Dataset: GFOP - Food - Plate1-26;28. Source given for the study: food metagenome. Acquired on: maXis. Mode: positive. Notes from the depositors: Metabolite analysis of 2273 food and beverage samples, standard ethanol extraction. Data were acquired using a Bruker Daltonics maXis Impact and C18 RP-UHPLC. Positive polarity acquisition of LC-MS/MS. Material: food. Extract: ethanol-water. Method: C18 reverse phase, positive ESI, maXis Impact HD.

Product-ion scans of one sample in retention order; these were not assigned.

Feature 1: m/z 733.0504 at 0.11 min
mz | 115.034 | 131.001 | 149.014 | 167.021 | 377.018 | 602.020 | 622.027 | 623.031 | 644.008 | 645.011
Int. | 71 | 338 | 338 | 99 | 289 | 135 | 1000 | 159 | 405 | 81

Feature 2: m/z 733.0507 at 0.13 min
mz | 115.036 | 131.003 | 149.013 | 167.024 | 377.017 | 602.027 | 622.028 | 623.035 | 641.003 | 644.010
Int. | 69 | 204 | 195 | 110 | 270 | 89 | 1000 | 105 | 58 | 379

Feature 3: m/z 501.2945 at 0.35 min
mz | 84.082 | 129.103 | 147.115 | 183.148 | 210.159 | 240.137 | 244.166 | 315.206 | 329.180 | 501.298
Int. | 523 | 965 | 235 | 242 | 142 | 166 | 1000 | 198 | 130 | 206

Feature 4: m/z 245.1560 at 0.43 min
mz | 72.083 | 84.082 | 85.086 | 110.072 | 111.093 | 129.103 | 130.106 | 147.115 | 171.113
Int. | 121 | 416 | 32 | 33 | 35 | 1000 | 71 | 41 | 33

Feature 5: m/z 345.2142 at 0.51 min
mz | 72.083 | 84.082 | 86.098 | 120.084 | 133.062 | 181.100 | 185.166 | 217.083 | 229.114 | 246.145
Int. | 301 | 172 | 817 | 133 | 1000 | 159 | 724 | 124 | 135 | 222

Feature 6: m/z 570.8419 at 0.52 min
mz | 110.072 | 129.103 | 231.124 | 284.136 | 356.160 | 488.802 | 489.302 | 491.319 | 519.318 | 570.840
Int. | 676 | 221 | 614 | 891 | 231 | 339 | 230 | 166 | 243 | 1000

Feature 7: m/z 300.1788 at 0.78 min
mz | 70.068 | 84.082 | 86.099 | 104.054 | 110.070 | 129.103 | 157.133 | 175.090 | 240.173 | 261.157
Int. | 96 | 359 | 342 | 171 | 103 | 1000 | 161 | 126 | 207 | 169

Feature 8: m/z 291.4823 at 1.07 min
mz | 84.082 | 86.098 | 104.054 | 110.072 | 111.076 | 129.103 | 143.083 | 176.118 | 209.105 | 227.115
Int. | 317 | 76 | 74 | 1000 | 88 | 218 | 167 | 74 | 63 | 217

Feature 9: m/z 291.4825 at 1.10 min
mz | 84.082 | 86.097 | 104.053 | 110.072 | 129.102 | 136.075 | 143.084 | 166.062 | 181.110 | 227.113
Int. | 249 | 53 | 53 | 1000 | 188 | 64 | 90 | 52 | 51 | 111

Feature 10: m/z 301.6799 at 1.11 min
mz | 84.046 | 84.082 | 86.098 | 102.056 | 129.103 | 132.103 | 138.127 | 183.150 | 198.124 | 210.161
Int. | 309 | 1000 | 344 | 216 | 902 | 179 | 300 | 492 | 150 | 426

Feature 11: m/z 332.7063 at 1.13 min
mz | 84.082 | 86.099 | 103.056 | 120.082 | 129.102 | 147.115 | 197.164 | 240.134 | 277.155 | 294.183
Int. | 641 | 76 | 81 | 545 | 1000 | 73 | 108 | 318 | 126 | 170

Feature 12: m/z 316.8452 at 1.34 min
mz | 84.083 | 102.057 | 116.071 | 129.103 | 130.086 | 130.107 | 150.059 | 173.092 | 216.133 | 240.136
Int. | 457 | 56 | 98 | 1000 | 55 | 74 | 102 | 102 | 73 | 99

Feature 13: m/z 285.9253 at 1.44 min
mz | 70.068 | 84.082 | 110.072 | 112.087 | 129.104 | 176.119 | 195.113 | 231.125 | 232.125 | 238.169
Int. | 159 | 159 | 1000 | 98 | 122 | 236 | 99 | 551 | 109 | 83

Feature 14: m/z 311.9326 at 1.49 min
mz | 70.068 | 72.083 | 84.083 | 110.072 | 129.103 | 130.087 | 147.114 | 216.133 | 240.136 | 244.168
Int. | 82 | 107 | 223 | 151 | 1000 | 138 | 82 | 142 | 90 | 223

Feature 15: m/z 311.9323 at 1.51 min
mz | 72.083 | 84.082 | 104.055 | 129.102 | 130.086 | 130.105 | 147.111 | 216.135 | 244.162 | 297.193
Int. | 72 | 215 | 60 | 1000 | 107 | 68 | 125 | 66 | 177 | 62

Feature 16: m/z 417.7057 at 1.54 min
mz | 84.082 | 127.086 | 129.103 | 147.112 | 175.091 | 201.087 | 216.134 | 244.166 | 256.166 | 315.201
Int. | 160 | 113 | 1000 | 91 | 85 | 60 | 136 | 270 | 58 | 82

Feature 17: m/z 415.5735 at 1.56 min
mz | 72.083 | 84.082 | 127.088 | 129.103 | 130.089 | 130.105 | 147.112 | 216.135 | 244.168 | 315.200
Int. | 79 | 143 | 64 | 1000 | 65 | 91 | 92 | 118 | 238 | 83

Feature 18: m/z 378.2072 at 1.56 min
mz | 84.083 | 110.072 | 116.070 | 129.102 | 136.076 | 137.079 | 231.125 | 235.143 | 279.132 | 284.169
Int. | 48 | 102 | 201 | 151 | 1000 | 56 | 117 | 125 | 49 | 38

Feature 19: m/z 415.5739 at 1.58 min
mz | 72.083 | 84.082 | 129.103 | 130.088 | 130.105 | 147.114 | 201.088 | 216.134 | 244.167 | 315.204
Int. | 70 | 108 | 1000 | 53 | 75 | 79 | 68 | 155 | 249 | 98

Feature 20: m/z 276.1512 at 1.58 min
mz | 70.068 | 84.082 | 110.072 | 116.071 | 155.092 | 188.072 | 221.105 | 249.098 | 260.116 | 266.125
Int. | 107 | 92 | 1000 | 198 | 314 | 98 | 79 | 215 | 77 | 190

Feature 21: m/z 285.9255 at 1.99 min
mz | 70.067 | 84.083 | 86.098 | 110.072 | 112.089 | 129.104 | 143.118 | 176.121 | 207.052 | 231.124
Int. | 204 | 208 | 177 | 1000 | 143 | 248 | 127 | 223 | 116 | 580

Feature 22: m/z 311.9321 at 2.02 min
mz | 70.067 | 84.083 | 127.089 | 129.102 | 130.085 | 130.105 | 147.112 | 198.124 | 240.136 | 244.165
Int. | 112 | 243 | 105 | 1000 | 106 | 136 | 102 | 79 | 82 | 232

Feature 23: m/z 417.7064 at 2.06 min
mz | 84.082 | 129.103 | 130.105 | 147.114 | 157.098 | 182.093 | 216.136 | 240.131 | 244.166 | 315.207
Int. | 96 | 1000 | 92 | 241 | 76 | 88 | 212 | 84 | 415 | 78

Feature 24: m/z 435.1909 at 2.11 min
mz | 143.038 | 161.050 | 171.033 | 179.059 | 189.043 | 207.054 | 225.064 | 247.123 | 275.116 | 293.129
Int. | 731 | 831 | 668 | 528 | 791 | 1000 | 629 | 514 | 519 | 927

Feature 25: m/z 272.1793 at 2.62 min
mz | 70.067 | 72.084 | 84.083 | 116.071 | 129.103 | 130.108 | 210.163 | 216.136 | 249.162 | 256.167
Int. | 51 | 55 | 193 | 267 | 1000 | 47 | 83 | 82 | 55 | 83

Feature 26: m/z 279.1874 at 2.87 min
mz | 70.068 | 84.083 | 86.098 | 116.071 | 129.103 | 130.105 | 139.085 | 210.162 | 230.152 | 256.165
Int. | 54 | 173 | 71 | 257 | 1000 | 51 | 55 | 83 | 105 | 45

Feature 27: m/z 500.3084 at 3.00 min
mz | 70.067 | 143.119 | 183.150 | 184.153 | 211.145 | 212.148 | 233.150 | 312.193 | 330.202 | 331.206
Int. | 58 | 147 | 1000 | 135 | 461 | 62 | 154 | 68 | 429 | 82

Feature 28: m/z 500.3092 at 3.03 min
mz | 70.067 | 86.098 | 143.120 | 171.114 | 183.150 | 184.153 | 211.145 | 233.149 | 330.203 | 331.209
Int. | 91 | 80 | 140 | 74 | 1000 | 114 | 355 | 99 | 366 | 72

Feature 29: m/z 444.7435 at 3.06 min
mz | 84.046 | 84.083 | 129.103 | 130.103 | 188.071 | 228.135 | 239.151 | 302.151 | 303.153 | 311.171
Int. | 81 | 116 | 1000 | 84 | 150 | 90 | 180 | 583 | 83 | 100

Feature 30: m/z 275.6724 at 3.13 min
mz | 70.068 | 91.056 | 112.088 | 119.050 | 136.077 | 137.080 | 180.103 | 185.104 | 197.129 | 239.152
Int. | 125 | 156 | 219 | 176 | 1000 | 85 | 115 | 264 | 94 | 625

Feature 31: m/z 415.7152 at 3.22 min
mz | 84.046 | 200.104 | 201.088 | 255.110 | 272.137 | 273.140 | 315.179 | 375.183 | 403.178 | 404.180
Int. | 122 | 198 | 159 | 178 | 1000 | 136 | 639 | 475 | 660 | 132

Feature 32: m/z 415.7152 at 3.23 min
mz | 84.046 | 200.104 | 201.088 | 227.115 | 255.110 | 272.137 | 273.140 | 315.179 | 375.183 | 403.177
Int. | 120 | 165 | 146 | 127 | 173 | 1000 | 126 | 581 | 412 | 557

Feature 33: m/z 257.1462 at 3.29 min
mz | 70.068 | 83.062 | 86.098 | 93.046 | 110.073 | 111.076 | 120.082 | 166.062 | 178.135 | 235.121
Int. | 108 | 66 | 139 | 64 | 1000 | 46 | 272 | 75 | 68 | 89

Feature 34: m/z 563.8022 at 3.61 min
mz | 110.073 | 129.104 | 197.130 | 215.141 | 263.141 | 264.145 | 382.190 | 400.201 | 554.797 | 563.802
Int. | 230 | 220 | 260 | 646 | 1000 | 157 | 123 | 152 | 148 | 210

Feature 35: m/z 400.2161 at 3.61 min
mz | 110.073 | 120.082 | 166.062 | 166.088 | 207.126 | 211.121 | 228.147 | 235.122 | 286.167 | 365.208
Int. | 1000 | 559 | 184 | 201 | 585 | 567 | 445 | 469 | 327 | 298

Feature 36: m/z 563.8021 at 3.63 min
mz | 86.099 | 101.073 | 110.073 | 129.103 | 197.130 | 215.141 | 263.141 | 264.145 | 400.201 | 563.803
Int. | 154 | 145 | 274 | 322 | 294 | 755 | 1000 | 166 | 177 | 154

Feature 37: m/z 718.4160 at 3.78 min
mz | 147.076 | 169.133 | 185.165 | 197.128 | 213.160 | 244.129 | 354.213 | 504.244 | 514.281 | 524.318
Int. | 136 | 326 | 199 | 166 | 142 | 1000 | 133 | 147 | 168 | 196

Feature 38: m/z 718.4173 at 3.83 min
mz | 226.117 | 244.129 | 355.162 | 458.260 | 468.245 | 567.315 | 585.320 | 607.307 | 698.407 | 699.410
Int. | 299 | 864 | 302 | 416 | 310 | 298 | 252 | 692 | 1000 | 299

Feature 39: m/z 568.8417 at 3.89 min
mz | 129.104 | 133.062 | 198.126 | 213.089 | 226.121 | 230.116 | 231.119 | 339.206 | 468.249 | 469.254
Int. | 99 | 76 | 78 | 162 | 397 | 1000 | 114 | 239 | 370 | 93

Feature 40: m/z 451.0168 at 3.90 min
mz | 84.083 | 120.082 | 129.104 | 186.125 | 199.109 | 217.135 | 227.104 | 245.131 | 256.149 | 284.142
Int. | 204 | 439 | 1000 | 253 | 274 | 560 | 479 | 201 | 200 | 254

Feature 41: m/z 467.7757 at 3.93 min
mz | 70.067 | 86.099 | 129.103 | 136.077 | 137.080 | 175.120 | 226.122 | 249.162 | 258.110 | 321.269
Int. | 91 | 157 | 195 | 1000 | 114 | 83 | 146 | 156 | 116 | 98

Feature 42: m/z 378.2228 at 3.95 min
mz | 70.068 | 86.099 | 115.088 | 132.104 | 143.120 | 198.126 | 226.121 | 230.116 | 258.111 | 355.165
Int. | 151 | 433 | 437 | 196 | 778 | 469 | 1000 | 128 | 179 | 545

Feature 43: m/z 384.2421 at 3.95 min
mz | 84.083 | 86.099 | 129.104 | 136.078 | 181.135 | 183.151 | 233.131 | 239.153 | 275.152 | 341.258
Int. | 192 | 128 | 406 | 1000 | 157 | 207 | 107 | 199 | 111 | 132

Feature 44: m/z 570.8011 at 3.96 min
mz | 136.078 | 155.083 | 215.141 | 217.136 | 235.147 | 243.136 | 244.139 | 270.123 | 337.226 | 356.222
Int. | 792 | 246 | 668 | 688 | 368 | 1000 | 201 | 504 | 240 | 526

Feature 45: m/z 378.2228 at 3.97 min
mz | 70.068 | 86.099 | 115.088 | 132.104 | 143.120 | 198.126 | 226.121 | 230.116 | 258.111 | 355.165
Int. | 154 | 457 | 441 | 196 | 781 | 472 | 1000 | 127 | 175 | 487

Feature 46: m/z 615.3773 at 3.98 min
mz | 86.098 | 101.073 | 132.104 | 214.158 | 215.142 | 243.137 | 258.112 | 355.237 | 371.197 | 372.200
Int. | 190 | 325 | 206 | 258 | 417 | 504 | 191 | 249 | 1000 | 185

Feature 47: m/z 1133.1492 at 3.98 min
mz | 226.121 | 355.165 | 454.235 | 525.272 | 585.330 | 586.333 | 624.342 | 625.344 | 755.437 | 756.440
Int. | 136 | 198 | 194 | 215 | 889 | 277 | 458 | 150 | 1000 | 385

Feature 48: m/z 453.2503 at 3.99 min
mz | 86.099 | 157.062 | 199.074 | 200.141 | 216.101 | 253.169 | 288.206 | 305.164 | 322.191 | 435.276
Int. | 466 | 495 | 460 | 603 | 676 | 463 | 513 | 701 | 1000 | 920

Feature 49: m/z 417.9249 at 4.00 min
mz | 129.104 | 136.077 | 230.153 | 233.131 | 239.153 | 254.152 | 256.171 | 275.153 | 311.211 | 329.221
Int. | 789 | 1000 | 408 | 192 | 316 | 156 | 226 | 161 | 168 | 342

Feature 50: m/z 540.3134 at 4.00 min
mz | 141.104 | 155.120 | 183.116 | 200.142 | 215.141 | 216.145 | 308.201 | 391.238 | 409.249 | 537.308
Int. | 117 | 221 | 151 | 783 | 1000 | 123 | 188 | 120 | 159 | 153

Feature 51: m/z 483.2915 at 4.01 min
mz | 70.068 | 86.098 | 183.152 | 211.146 | 215.141 | 216.145 | 308.200 | 312.196 | 391.238 | 409.249
Int. | 137 | 99 | 285 | 300 | 1000 | 130 | 216 | 92 | 126 | 146

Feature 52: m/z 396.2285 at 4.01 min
mz | 84.047 | 86.099 | 110.073 | 175.122 | 183.115 | 268.116 | 288.207 | 294.148 | 305.163 | 322.190
Int. | 686 | 669 | 594 | 742 | 698 | 791 | 833 | 605 | 750 | 1000

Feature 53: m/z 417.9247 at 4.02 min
mz | 70.068 | 129.104 | 136.078 | 230.152 | 233.131 | 235.147 | 239.153 | 256.170 | 275.154 | 329.223
Int. | 149 | 773 | 1000 | 379 | 215 | 149 | 302 | 208 | 160 | 286

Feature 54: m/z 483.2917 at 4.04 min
mz | 70.068 | 86.099 | 183.151 | 211.146 | 215.141 | 216.145 | 308.200 | 312.195 | 391.238 | 409.250
Int. | 176 | 102 | 361 | 331 | 1000 | 136 | 204 | 118 | 135 | 140

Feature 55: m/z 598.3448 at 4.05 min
mz | 129.104 | 136.077 | 157.135 | 182.083 | 198.126 | 226.121 | 389.186 | 502.270 | 506.285 | 506.785
Int. | 587 | 412 | 693 | 301 | 306 | 1000 | 626 | 226 | 785 | 523

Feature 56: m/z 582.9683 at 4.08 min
mz | 70.068 | 110.073 | 129.104 | 136.077 | 169.136 | 226.157 | 263.142 | 264.145 | 266.164 | 395.207
Int. | 164 | 419 | 253 | 171 | 273 | 323 | 1000 | 162 | 215 | 179

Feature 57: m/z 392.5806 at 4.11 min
mz | 84.046 | 86.099 | 91.057 | 102.057 | 119.051 | 129.067 | 136.078 | 137.081 | 197.130 | 253.168
Int. | 83 | 199 | 100 | 67 | 146 | 104 | 1000 | 91 | 71 | 110

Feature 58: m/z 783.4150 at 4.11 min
mz | 136.078 | 147.078 | 217.136 | 235.147 | 244.131 | 245.132 | 263.141 | 530.287 | 652.348 | 652.850
Int. | 204 | 144 | 393 | 285 | 1000 | 330 | 193 | 118 | 301 | 250

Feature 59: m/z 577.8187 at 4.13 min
mz | 84.047 | 86.099 | 102.057 | 132.104 | 136.077 | 197.130 | 242.152 | 243.137 | 275.153 | 490.281
Int. | 297 | 389 | 285 | 406 | 644 | 425 | 762 | 1000 | 480 | 674

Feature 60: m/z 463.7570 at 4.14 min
mz | 70.068 | 120.082 | 129.105 | 169.136 | 197.130 | 217.136 | 245.118 | 342.185 | 427.276 | 455.270
Int. | 218 | 272 | 244 | 191 | 200 | 383 | 1000 | 443 | 189 | 286

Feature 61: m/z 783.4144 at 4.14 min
mz | 136.078 | 217.136 | 235.145 | 244.131 | 245.132 | 263.142 | 652.348 | 652.850 | 780.394 | 781.401
Int. | 268 | 317 | 268 | 1000 | 310 | 220 | 198 | 182 | 355 | 193

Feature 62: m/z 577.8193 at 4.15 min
mz | 84.047 | 86.099 | 102.057 | 132.104 | 136.078 | 197.131 | 242.153 | 243.137 | 275.153 | 490.282
Int. | 319 | 433 | 325 | 385 | 666 | 438 | 670 | 1000 | 494 | 654

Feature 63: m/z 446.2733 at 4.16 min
mz | 70.068 | 183.151 | 211.146 | 226.121 | 229.157 | 326.211 | 339.207 | 340.165 | 408.229 | 425.256
Int. | 255 | 211 | 189 | 648 | 1000 | 353 | 178 | 899 | 164 | 252

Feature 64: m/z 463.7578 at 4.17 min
mz | 70.068 | 84.084 | 127.089 | 129.104 | 136.077 | 159.094 | 226.157 | 233.132 | 256.147 | 284.142
Int. | 161 | 187 | 137 | 1000 | 459 | 251 | 185 | 192 | 245 | 398

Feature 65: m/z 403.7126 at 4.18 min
mz | 70.068 | 120.083 | 121.086 | 141.104 | 169.099 | 217.136 | 219.152 | 245.117 | 247.147 | 300.174
Int. | 162 | 1000 | 88 | 137 | 141 | 246 | 455 | 336 | 264 | 71

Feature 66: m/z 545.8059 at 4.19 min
mz | 120.083 | 143.120 | 199.110 | 204.137 | 217.136 | 227.105 | 245.131 | 326.175 | 351.207 | 450.276
Int. | 295 | 301 | 300 | 363 | 1000 | 955 | 365 | 559 | 474 | 218

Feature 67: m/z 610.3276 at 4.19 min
mz | 129.104 | 143.120 | 186.126 | 217.136 | 227.106 | 245.131 | 326.175 | 403.213 | 480.251 | 525.275
Int. | 379 | 301 | 268 | 1000 | 628 | 433 | 462 | 307 | 272 | 360

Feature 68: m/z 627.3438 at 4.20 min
mz | 136.078 | 185.167 | 213.163 | 217.136 | 245.131 | 270.123 | 337.227 | 502.282 | 521.267 | 537.283
Int. | 1000 | 957 | 679 | 516 | 243 | 662 | 261 | 249 | 281 | 229

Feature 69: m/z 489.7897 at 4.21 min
mz | 70.068 | 173.131 | 198.126 | 226.121 | 229.158 | 326.211 | 340.165 | 341.168 | 425.255 | 453.251
Int. | 169 | 674 | 184 | 777 | 1000 | 555 | 908 | 186 | 174 | 273

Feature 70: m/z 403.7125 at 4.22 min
mz | 70.068 | 110.074 | 116.072 | 120.083 | 169.100 | 217.138 | 219.150 | 226.124 | 245.116 | 365.199
Int. | 288 | 350 | 137 | 1000 | 161 | 192 | 337 | 150 | 242 | 186

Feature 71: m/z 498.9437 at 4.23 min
mz | 120.083 | 129.104 | 141.104 | 169.099 | 186.126 | 199.110 | 217.136 | 219.152 | 227.105 | 247.147
Int. | 1000 | 289 | 137 | 149 | 157 | 149 | 279 | 407 | 278 | 166

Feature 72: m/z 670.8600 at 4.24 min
mz | 136.078 | 173.131 | 201.126 | 217.136 | 270.123 | 300.195 | 337.227 | 502.283 | 634.337 | 635.340
Int. | 198 | 598 | 1000 | 217 | 352 | 528 | 154 | 136 | 742 | 264

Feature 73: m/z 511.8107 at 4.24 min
mz | 86.099 | 136.077 | 185.167 | 233.131 | 235.146 | 239.153 | 261.126 | 405.734 | 406.235 | 434.245
Int. | 416 | 699 | 995 | 1000 | 363 | 337 | 616 | 717 | 408 | 285

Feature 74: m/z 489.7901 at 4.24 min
mz | 70.068 | 86.099 | 173.131 | 198.125 | 226.121 | 229.157 | 326.211 | 340.165 | 425.253 | 453.251
Int. | 159 | 164 | 643 | 202 | 724 | 1000 | 587 | 947 | 176 | 299

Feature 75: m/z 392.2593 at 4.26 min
mz | 86.099 | 120.083 | 121.086 | 233.168 | 245.189
Int. | 154 | 1000 | 85 | 207 | 58

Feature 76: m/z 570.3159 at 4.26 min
mz | 120.083 | 129.104 | 141.104 | 169.100 | 199.110 | 217.136 | 219.152 | 227.106 | 247.147 | 326.175
Int. | 1000 | 235 | 159 | 188 | 191 | 334 | 661 | 373 | 285 | 174

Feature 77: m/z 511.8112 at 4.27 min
mz | 86.099 | 136.078 | 185.167 | 233.132 | 235.147 | 239.153 | 261.127 | 405.734 | 406.236 | 434.243
Int. | 502 | 738 | 927 | 1000 | 382 | 333 | 601 | 481 | 318 | 259

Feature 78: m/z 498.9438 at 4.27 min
mz | 120.083 | 129.104 | 141.105 | 169.099 | 186.127 | 199.110 | 217.136 | 219.152 | 227.105 | 247.147
Int. | 1000 | 338 | 134 | 166 | 145 | 150 | 297 | 381 | 283 | 153

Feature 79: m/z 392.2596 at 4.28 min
mz | 86.099 | 120.083 | 121.086 | 132.104 | 136.078 | 233.168 | 245.189 | 249.163
Int. | 200 | 1000 | 84 | 32 | 185 | 165 | 44 | 73

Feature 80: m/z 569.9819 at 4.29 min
mz | 120.083 | 129.104 | 141.105 | 169.100 | 199.110 | 217.136 | 219.152 | 227.106 | 247.147 | 326.175
Int. | 1000 | 273 | 172 | 205 | 179 | 357 | 706 | 388 | 318 | 189

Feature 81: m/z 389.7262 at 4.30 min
mz | 84.047 | 86.099 | 120.083 | 129.068 | 132.104 | 136.078 | 137.081 | 233.168 | 249.163 | 277.158
Int. | 93 | 400 | 1000 | 91 | 99 | 1000 | 88 | 135 | 486 | 198

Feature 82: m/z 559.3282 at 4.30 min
mz | 86.099 | 136.078 | 147.078 | 185.168 | 213.163 | 217.136 | 230.117 | 244.096 | 244.133 | 245.133
Int. | 315 | 960 | 339 | 1000 | 433 | 535 | 225 | 234 | 783 | 311

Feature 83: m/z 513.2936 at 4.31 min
mz | 70.068 | 120.083 | 171.152 | 195.116 | 217.137 | 245.119 | 342.186 | 427.276 | 455.272 | 472.297
Int. | 159 | 335 | 347 | 193 | 321 | 1000 | 487 | 229 | 414 | 171

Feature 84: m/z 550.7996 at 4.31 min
mz | 136.078 | 155.084 | 183.152 | 213.090 | 217.137 | 230.117 | 235.148 | 245.132 | 337.228 | 365.224
Int. | 332 | 291 | 209 | 169 | 205 | 1000 | 196 | 173 | 428 | 249

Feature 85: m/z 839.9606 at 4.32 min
mz | 136.078 | 147.079 | 185.167 | 213.163 | 217.136 | 244.133 | 245.134 | 652.352 | 652.852 | 839.962
Int. | 265 | 125 | 239 | 335 | 156 | 1000 | 213 | 153 | 121 | 146

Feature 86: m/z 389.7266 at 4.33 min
mz | 84.047 | 86.099 | 120.083 | 136.078 | 137.078 | 200.141 | 233.167 | 249.164 | 253.171 | 277.161
Int. | 114 | 404 | 1000 | 722 | 74 | 97 | 127 | 336 | 157 | 134

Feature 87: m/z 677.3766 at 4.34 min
mz | 120.084 | 169.100 | 217.138 | 219.153 | 245.133 | 247.148 | 263.144 | 316.171 | 360.198 | 431.237
Int. | 341 | 310 | 925 | 370 | 1000 | 389 | 340 | 279 | 763 | 291

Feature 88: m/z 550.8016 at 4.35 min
mz | 136.079 | 155.084 | 183.153 | 217.137 | 230.118 | 235.148 | 245.132 | 252.139 | 337.229 | 365.226
Int. | 399 | 273 | 278 | 228 | 1000 | 198 | 186 | 177 | 481 | 242

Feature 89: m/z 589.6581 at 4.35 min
mz | 136.079 | 147.079 | 173.132 | 201.127 | 217.138 | 227.107 | 244.134 | 245.135 | 300.197 | 337.229
Int. | 336 | 360 | 989 | 903 | 400 | 151 | 1000 | 251 | 336 | 150

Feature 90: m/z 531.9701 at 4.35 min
mz | 120.084 | 129.105 | 141.105 | 169.101 | 186.127 | 199.112 | 217.138 | 219.153 | 227.107 | 247.148
Int. | 1000 | 357 | 131 | 148 | 128 | 139 | 281 | 459 | 305 | 194

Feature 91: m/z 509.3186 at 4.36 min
mz | 86.100 | 110.074 | 183.154 | 211.149 | 216.103 | 217.088 | 223.160 | 251.155 | 461.295 | 462.300
Int. | 296 | 536 | 623 | 857 | 369 | 307 | 1000 | 917 | 741 | 283

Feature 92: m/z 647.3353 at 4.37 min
mz | 157.100 | 183.153 | 184.156 | 188.074 | 205.103 | 211.149 | 233.101 | 318.188 | 415.242 | 416.245
Int. | 185 | 1000 | 108 | 117 | 472 | 744 | 209 | 390 | 913 | 243

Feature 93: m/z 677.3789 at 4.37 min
mz | 120.084 | 169.101 | 217.138 | 219.155 | 245.134 | 247.149 | 263.145 | 316.172 | 360.199 | 431.237
Int. | 395 | 302 | 875 | 439 | 1000 | 436 | 328 | 260 | 726 | 266

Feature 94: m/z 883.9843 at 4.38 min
mz | 147.080 | 173.132 | 201.128 | 244.134 | 245.138 | 300.198 | 301.202 | 463.266 | 652.355 | 883.984
Int. | 101 | 173 | 611 | 1000 | 171 | 604 | 104 | 110 | 126 | 139

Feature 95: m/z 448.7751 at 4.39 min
mz | 70.069 | 86.100 | 116.074 | 120.084 | 171.154 | 214.135 | 217.138 | 245.133 | 342.189 | 430.265
Int. | 305 | 412 | 429 | 863 | 357 | 294 | 555 | 504 | 598 | 1000

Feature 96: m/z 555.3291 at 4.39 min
mz | 86.100 | 120.084 | 121.087 | 182.086 | 199.185 | 233.170 | 234.173 | 261.165 | 262.169 | 295.172
Int. | 278 | 776 | 73 | 153 | 122 | 1000 | 149 | 610 | 121 | 333

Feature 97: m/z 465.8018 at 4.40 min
mz | 110.074 | 120.084 | 130.053 | 147.080 | 183.154 | 191.122 | 211.149 | 223.160 | 251.156 | 461.296
Int. | 694 | 969 | 842 | 826 | 740 | 871 | 791 | 1000 | 966 | 780

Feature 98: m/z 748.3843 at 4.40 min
mz | 136.079 | 183.153 | 185.096 | 205.102 | 211.149 | 292.134 | 318.188 | 415.243 | 416.246 | 546.286
Int. | 426 | 510 | 149 | 165 | 599 | 119 | 256 | 1000 | 309 | 147

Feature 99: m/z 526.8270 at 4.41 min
mz | 70.069 | 127.090 | 155.085 | 183.154 | 342.211 | 390.737 | 404.734 | 405.236 | 410.259 | 467.282
Int. | 574 | 442 | 777 | 818 | 1000 | 583 | 938 | 498 | 535 | 421

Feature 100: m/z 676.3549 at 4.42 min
mz | 104.056 | 120.084 | 166.090 | 217.138 | 226.160 | 245.134 | 263.145 | 264.148 | 376.177 | 389.227
Int. | 96 | 114 | 106 | 157 | 239 | 100 | 1000 | 158 | 164 | 102
